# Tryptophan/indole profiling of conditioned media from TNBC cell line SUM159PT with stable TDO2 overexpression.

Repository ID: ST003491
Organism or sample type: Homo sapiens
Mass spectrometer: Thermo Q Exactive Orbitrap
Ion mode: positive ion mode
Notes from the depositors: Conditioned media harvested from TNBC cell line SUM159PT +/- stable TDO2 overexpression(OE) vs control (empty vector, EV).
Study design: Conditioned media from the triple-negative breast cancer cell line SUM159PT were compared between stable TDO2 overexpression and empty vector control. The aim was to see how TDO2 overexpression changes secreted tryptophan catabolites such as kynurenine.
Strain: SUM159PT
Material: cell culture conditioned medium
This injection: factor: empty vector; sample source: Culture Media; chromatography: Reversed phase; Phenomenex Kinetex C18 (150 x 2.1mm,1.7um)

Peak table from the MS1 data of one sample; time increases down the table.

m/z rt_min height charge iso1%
838.630 2.59 2.6e3 - -
718.538 2.60 5.6e3 1 59
879.496 2.60 4.9e3 1 65
781.555 2.60 4.8e3 - -
876.476 2.60 3.9e3 - -
84.619 2.60 3.3e3 - -
614.484 2.60 3.0e3 - -
300.290 2.60 2.7e3 - -
80.948 2.61 1.0e5 - -
84.064 2.61 8.2e4 - -
74.096 2.61 7.4e4 - -
90.977 2.61 7.4e4 - -
156.042 2.61 6.1e3 - -
570.457 2.61 5.6e3 - -
796.582 2.61 4.3e3 - -
242.925 2.61 4.3e3 - -
575.412 2.61 4.2e3 - -
798.540 2.61 4.0e3 - -
181.930 2.61 3.8e3 - -
730.537 2.61 3.6e3 - -
73.028 2.61 3.5e3 - -
90.072 2.61 3.4e3 - -
772.524 2.61 3.4e3 - -
527.435 2.61 3.1e3 - -
774.600 2.61 3.1e3 - -
150.932 2.61 2.9e3 - -
842.525 2.61 2.7e3 - -
104.107 2.63 2.5e4 - -
112.087 2.63 3.1e3 - -
399.308 2.64 4.8e4 1 30
443.334 2.64 3.7e4 1 19
703.574 2.64 2.3e4 - -
438.379 2.64 1.6e4 1 28
377.326 2.64 1.6e4 1 28
526.431 2.64 1.1e4 - -
487.360 2.64 1.0e4 1 31
422.383 2.64 9.1e3 1 31
195.123 2.64 6.2e3 - -
531.386 2.64 6.0e3 - -
421.352 2.64 5.5e3 - -
466.410 2.64 3.9e3 - -
261.088 2.64 3.3e3 - -
783.068 2.64 2.9e3 - -
355.282 2.65 4.8e4 1 23
394.352 2.65 3.1e4 1 20
856.511 2.65 2.4e4 1 60
833.515 2.65 1.2e4 - -
482.405 2.65 1.2e4 - -
151.096 2.65 7.1e3 - -
812.672 2.65 5.4e3 - -
87.398 2.65 5.1e3 - -
81.617 2.65 4.5e3 - -
852.476 2.65 2.7e3 - -
415.282 2.65 2.7e3 - -
84.064 2.66 7.6e4 - -
74.096 2.66 5.1e4 - -
107.070 2.67 3.0e3 - -
350.326 2.68 1.5e4 1 19
84.057 2.68 1.3e4 - -
378.357 2.68 6.3e3 - -
333.300 2.68 5.0e3 - -
758.569 2.69 1.9e4 - -
811.667 2.69 7.0e3 - -
311.255 2.69 6.6e3 - -
84.619 2.69 2.9e3 - -
785.585 2.71 4.1e3 - -
178.991 2.71 3.2e3 - -
140.011 2.72 3.1e3 - -
74.097 2.72 3.8e4 - -
80.948 2.73 7.7e4 - -
110.020 2.73 1.4e4 - -
84.058 2.73 1.1e4 - -
109.522 2.73 3.2e3 - -
84.057 2.75 1.1e4 - -
101.071 2.76 2.7e5 - -
84.064 2.76 7.1e4 - -
832.512 2.76 2.3e4 - -
812.616 2.76 6.6e3 1 56
130.533 2.76 4.1e3 - -
737.578 2.76 3.0e3 - -
104.107 2.77 4.5e4 - -
256.263 2.77 1.5e4 - -
224.988 2.78 3.4e3 - -
223.988 2.79 3.0e4 - -
704.578 2.79 9.3e3 - -
84.058 2.79 7.5e3 - -
282.279 2.79 6.2e3 - -
746.605 2.79 4.8e3 - -
270.279 2.79 4.1e3 - -
836.615 2.79 2.8e3 - -
184.073 2.79 2.6e3 - -
760.585 2.82 1.6e5 1 50
786.600 2.82 1.1e5 1 44
734.569 2.82 1.1e5 1 41
757.555 2.82 1.4e4 - -
84.057 2.82 1.0e4 - -
759.573 2.82 9.8e3 - -
878.493 2.82 9.5e3 - -
808.513 2.82 9.4e3 - -
84.508 2.82 8.0e3 - -
707.541 2.82 6.9e3 - -
813.683 2.82 6.4e3 1 53
496.421 2.82 5.7e3 - -
769.558 2.82 5.5e3 - -
87.398 2.82 5.5e3 - -
811.602 2.82 5.3e3 - -
755.539 2.82 5.2e3 - -
81.617 2.82 5.2e3 - -
501.376 2.82 5.0e3 - -
728.520 2.82 5.0e3 - -
866.540 2.82 4.1e3 - -
84.619 2.82 3.7e3 - -
540.447 2.82 3.4e3 - -
806.568 2.82 3.0e3 - -
842.525 2.82 2.9e3 - -
795.573 2.82 2.9e3 2 74
101.071 2.83 2.6e5 - -
413.323 2.83 9.7e3 1 22
457.350 2.83 9.0e3 - -
408.368 2.83 8.1e3 - -
139.050 2.83 5.8e3 - -
452.394 2.83 5.3e3 - -
104.107 2.83 2.3e4 - -
391.342 2.83 3.3e3 - -
370.301 2.84 3.3e3 - -
325.271 2.86 5.3e3 1 21
140.082 2.87 1.9e4 - -
354.336 2.87 6.2e3 - -
209.153 2.87 5.7e3 - -
364.342 2.87 4.8e3 1 25
408.308 2.87 4.6e3 - -
173.132 2.87 3.1e3 - -
227.183 2.87 2.9e3 - -
336.326 2.87 2.8e3 - -
151.096 2.87 2.7e3 - -
80.948 2.88 7.7e4 - -
369.297 2.88 1.7e4 - -
239.106 2.88 1.7e4 - -
80.948 2.92 8.3e4 - -
808.582 2.92 3.0e4 - -
783.570 2.92 2.1e4 1 33
833.515 2.92 8.2e3 - -
854.494 2.92 7.0e3 - -
368.425 2.92 6.7e3 - -
813.683 2.92 4.1e3 - -
87.398 2.92 3.8e3 - -
719.541 2.92 3.4e3 - -
814.509 2.92 3.3e3 - -
81.617 2.92 3.3e3 - -
767.540 2.92 3.0e3 - -
842.526 2.92 2.7e3 - -
228.196 2.93 3.0e4 1 14
226.180 2.93 2.2e4 - -
244.190 2.93 1.7e4 1 16
408.308 2.93 6.6e3 - -
209.153 2.93 4.7e3 - -
198.185 2.93 3.6e3 - -
100.076 2.96 1.8e4 - -
111.020 2.96 9.1e3 - -
86.096 2.96 6.5e3 - -
105.042 2.97 4.5e5 - -
74.096 2.97 9.1e4 - -
89.068 2.97 6.8e4 - -
102.074 2.97 1.6e4 1 6
80.948 2.98 1.3e5 - -
163.001 2.98 2.9e3 - -
84.058 3.00 7.6e3 - -
90.977 3.00 4.6e4 - -
139.988 3.00 7.4e3 - -
200.070 3.00 2.8e3 - -
81.617 3.00 2.7e3 - -
811.600 3.03 3.2e3 - -
299.110 3.04 2.8e3 - -
104.107 3.05 1.8e4 - -
86.096 3.05 5.5e3 - -
156.042 3.05 3.4e3 - -
122.096 3.05 3.4e3 - -
212.164 3.05 2.9e3 - -
105.039 3.05 2.6e3 - -
101.071 3.06 3.8e5 - -
80.948 3.06 1.5e5 - -
74.096 3.06 9.4e4 - -
89.068 3.06 7.1e4 - -
102.128 3.06 4.8e4 - -
107.967 3.06 1.8e4 - -
88.068 3.06 5.0e3 - -
105.046 3.06 2.8e3 - -
69.045 3.06 3.4e4 - -
113.071 3.08 2.1e4 - -
140.082 3.08 6.4e3 - -
99.055 3.08 5.8e3 - -
310.310 3.08 5.0e3 - -
878.493 3.09 7.6e3 - -
840.524 3.09 5.7e3 - -
254.247 3.09 5.1e3 - -
213.142 3.09 4.5e3 - -
84.508 3.09 4.3e3 - -
268.263 3.09 3.9e3 - -
876.475 3.10 2.9e3 - -
274.274 3.10 2.9e3 - -
80.948 3.12 1.3e5 - -
89.068 3.12 7.5e4 - -
128.107 3.12 3.6e3 - -
90.977 3.13 6.7e4 - -
366.373 3.14 1.2e4 1 40
784.578 3.15 7.5e3 - -
84.058 3.15 6.5e3 - -
105.039 3.15 3.3e3 - -
226.216 3.15 3.2e3 - -
104.107 3.17 1.8e4 - -
94.065 3.17 3.6e3 - -
112.087 3.17 3.1e3 - -
104.107 3.20 3.1e4 - -
102.068 3.20 2.9e3 - -
105.039 3.20 2.8e3 - -
84.508 3.20 2.7e3 - -
101.071 3.23 3.7e5 - -
80.948 3.23 2.1e5 - -
74.096 3.23 1.3e5 - -
90.977 3.23 9.9e4 - -
89.068 3.23 9.5e4 - -
102.128 3.23 6.8e4 - -
82.945 3.23 6.6e4 - -
136.022 3.23 2.0e4 - -
102.091 3.23 1.6e4 - -
122.924 3.23 1.4e4 - -
79.990 3.23 8.5e3 - -
88.112 3.23 7.4e3 - -
103.050 3.23 7.1e3 - -
284.331 3.23 6.5e3 - -
198.862 3.23 6.5e3 - -
208.891 3.23 6.0e3 - -
181.930 3.23 5.7e3 - -
311.126 3.23 5.3e3 - -
163.001 3.23 4.9e3 - -
105.046 3.23 4.0e3 - -
125.082 3.23 3.9e3 - -
84.508 3.23 3.5e3 - -
274.873 3.23 3.1e3 - -
136.112 3.23 3.1e3 - -
809.516 3.23 2.8e3 - -
103.955 3.23 8.9e3 - -
754.535 3.23 6.8e3 - -
156.042 3.23 5.2e3 - -
240.121 3.23 3.5e3 - -
227.154 3.25 4.9e3 - -
132.531 3.25 3.7e3 - -
172.152 3.25 2.7e3 - -
89.068 3.26 8.2e4 - -
84.057 3.26 6.9e3 - -
104.024 3.26 3.8e3 - -
87.092 3.26 2.6e3 - -
284.294 3.27 4.2e3 - -
103.131 3.27 3.5e3 - -
84.064 3.28 3.5e4 - -
310.310 3.29 2.5e4 1 26
74.096 3.30 1.0e5 - -
80.948 3.31 1.5e5 - -
104.107 3.31 4.9e4 - -
112.087 3.31 5.7e3 - -
352.153 3.31 3.9e3 - -
84.508 3.31 2.6e3 - -
125.090 3.32 7.7e3 - -
359.240 3.32 2.8e3 - -
101.071 3.34 2.4e5 - -
89.068 3.34 6.5e4 - -
84.058 3.34 5.3e3 - -
239.106 3.36 1.3e4 - -
81.045 3.37 4.9e4 - -
99.055 3.37 1.3e4 - -
140.082 3.37 1.1e4 - -
179.093 3.37 6.4e3 - -
336.326 3.38 6.2e3 - -
74.096 3.41 9.5e4 - -
150.932 3.41 3.5e3 - -
81.045 3.43 9.3e4 - -
140.082 3.43 3.4e4 - -
99.055 3.43 2.8e4 - -
100.063 3.43 2.2e4 - -
85.040 3.43 2.1e4 - -
95.060 3.43 1.2e4 - -
71.060 3.43 9.3e3 - -
179.093 3.43 8.8e3 - -
98.071 3.43 6.8e3 - -
72.044 3.43 5.4e3 - -
117.066 3.43 3.0e3 - -
149.082 3.43 2.8e3 - -
125.071 3.44 7.8e3 - -
104.107 3.45 2.8e4 1 7
122.924 3.45 1.3e4 - -
79.990 3.45 9.1e3 - -
166.097 3.45 6.7e3 - -
685.435 3.45 4.3e3 - -
233.111 3.45 3.3e3 - -
105.039 3.45 3.0e3 - -
84.057 3.46 6.1e3 - -
84.508 3.46 3.0e3 - -
90.977 3.46 6.8e4 - -
84.064 3.51 4.0e4 - -
83.063 3.52 5.2e3 - -
707.540 3.53 2.7e3 - -
173.078 3.54 6.6e3 - -
768.553 3.54 4.8e3 - -
154.990 3.54 4.7e3 - -
240.232 3.54 4.5e3 - -
261.131 3.54 4.2e3 - -
718.537 3.54 3.8e3 1 57
84.508 3.54 2.8e3 - -
101.071 3.55 2.8e5 - -
74.096 3.55 1.1e5 - -
90.977 3.55 8.5e4 - -
69.045 3.55 3.7e4 - -
104.107 3.55 1.6e4 - -
88.076 3.55 1.3e4 - -
194.154 3.55 9.1e3 1 15
84.058 3.55 5.7e3 - -
150.128 3.55 5.0e3 - -
128.107 3.55 3.3e3 - -
105.039 3.55 3.1e3 - -
172.956 3.55 3.1e3 - -
187.126 3.55 3.1e3 - -
84.044 3.56 1.0e4 - -
122.924 3.56 8.4e3 - -
112.087 3.56 4.4e3 - -
248.056 3.56 2.8e3 - -
84.057 3.57 6.6e3 - -
274.873 3.57 2.7e3 - -
391.284 3.58 3.8e3 - -
81.045 3.59 1.0e5 - -
99.055 3.59 4.2e4 - -
140.082 3.59 3.1e4 - -
95.060 3.59 1.7e4 - -
179.093 3.59 1.3e4 - -
71.060 3.59 9.0e3 - -
84.058 3.59 6.9e3 - -
120.056 3.59 5.8e3 - -
117.066 3.59 4.2e3 - -
110.071 3.59 4.0e3 - -
114.074 3.59 3.5e3 - -
107.060 3.59 2.9e3 - -
149.082 3.59 2.6e3 - -
75.055 3.59 2.6e3 - -
74.096 3.60 9.6e4 - -
109.522 3.61 3.6e3 - -
393.297 3.61 2.7e3 - -
90.977 3.62 7.6e4 - -
84.064 3.64 3.9e4 - -
84.508 3.64 2.7e3 - -
80.948 3.65 2.2e5 - -
74.096 3.65 1.2e5 - -
82.945 3.65 6.1e4 - -
127.123 3.66 3.3e3 - -
105.042 3.67 5.8e5 - -
101.071 3.67 2.5e5 - -
121.974 3.67 7.0e4 - -
104.107 3.67 6.0e4 1 5
123.971 3.67 2.2e4 - -
138.906 3.67 2.2e4 - -
239.118 3.67 1.9e4 - -
217.105 3.67 1.4e4 - -
140.903 3.67 1.4e4 - -
196.865 3.67 9.6e3 - -
250.177 3.67 9.4e3 - -
88.068 3.67 9.4e3 - -
198.862 3.67 8.8e3 - -
179.933 3.67 8.3e3 - -
231.928 3.67 7.4e3 - -
281.165 3.67 7.1e3 - -
840.525 3.67 6.8e3 1 71
784.578 3.67 6.5e3 - -
132.987 3.67 5.7e3 - -
163.001 3.67 5.0e3 - -
181.930 3.67 4.9e3 - -
156.042 3.67 4.8e3 - -
256.820 3.67 4.8e3 - -
766.536 3.67 4.8e3 - -
167.922 3.67 4.7e3 - -
332.331 3.67 4.6e3 - -
225.881 3.67 4.3e3 - -
190.902 3.67 3.8e3 - -
868.545 3.67 3.7e3 - -
790.535 3.67 3.7e3 - -
200.859 3.67 3.6e3 - -
106.001 3.67 3.5e3 - -
781.556 3.67 3.5e3 - -
274.873 3.67 3.4e3 - -
728.519 3.67 3.3e3 - -
867.543 3.67 3.3e3 - -
112.896 3.67 3.3e3 - -
399.308 3.67 3.1e3 - -
225.196 3.67 2.8e3 - -
254.823 3.67 2.7e3 - -
236.162 3.67 2.6e3 - -
90.977 3.68 1.7e5 - -
102.128 3.69 2.4e5 - -
74.096 3.69 2.1e5 1 6
82.945 3.69 8.8e4 - -
165.925 3.69 1.7e4 - -
208.891 3.69 1.7e4 - -
100.112 3.69 1.1e4 - -
